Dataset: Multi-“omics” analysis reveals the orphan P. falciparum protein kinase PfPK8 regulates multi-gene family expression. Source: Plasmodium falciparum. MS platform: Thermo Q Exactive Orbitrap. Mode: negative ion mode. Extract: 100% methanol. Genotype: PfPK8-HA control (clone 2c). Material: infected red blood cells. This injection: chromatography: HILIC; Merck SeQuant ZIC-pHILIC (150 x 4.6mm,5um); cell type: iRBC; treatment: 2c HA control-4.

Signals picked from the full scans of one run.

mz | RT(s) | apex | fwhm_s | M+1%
227.178 | 1710 | 1.8e6 | 10 | 14
227.232 | 1710 | 7.7e5 | 3 | -
439.329 | 1710 | 5.8e5 | 37 | -
199.170 | 1711 | 5.7e6 | 18 | -
257.239 | 1711 | 1.1e6 | 27 | -
488.309 | 1711 | 6.5e5 | 36 | -
339.200 | 1711 | 5.1e5 | 29 | -
227.226 | 1713 | 1.4e6 | 11 | 16
297.153 | 1713 | 9.2e5 | 26 | 25
489.305 | 1713 | 6.7e5 | 40 | -
255.261 | 1713 | 6.5e5 | 11 | -
280.236 | 1713 | 5.9e5 | 27 | -
213.186 | 1713 | 5.2e5 | 20 | 14
253.217 | 1713 | 5.2e5 | 22 | -
212.075 | 1713 | 1.3e6 | 15 | -
369.251 | 1713 | 1.1e6 | 31 | -
135.945 | 1713 | 7.1e5 | 36 | -
227.202 | 1714 | 1.0e8 | 23 | 16
391.285 | 1714 | 7.0e5 | 17 | 30
271.228 | 1714 | 5.4e5 | 21 | -
965.666 | 1714 | 4.7e5 | 24 | -
123.902 | 1715 | 5.6e5 | 39 | -
227.171 | 1716 | 7.3e5 | 4 | 14
227.178 | 1725 | 5.0e5 | 7 | -
114.936 | 1753 | 1.5e6 | 15 | -
109.004 | 1753 | 1.1e6 | 44 | -
213.115 | 1753 | 5.2e5 | 23 | 12
114.936 | 1769 | 1.4e6 | 104 | -
109.004 | 1809 | 1.1e6 | 17 | -
109.004 | 1815 | 1.2e6 | 7 | -
109.004 | 1847 | 1.3e6 | 43 | -
109.004 | 1864 | 1.3e6 | 9 | -
114.936 | 1875 | 1.0e6 | 46 | -
109.004 | 1877 | 1.3e6 | 40 | -
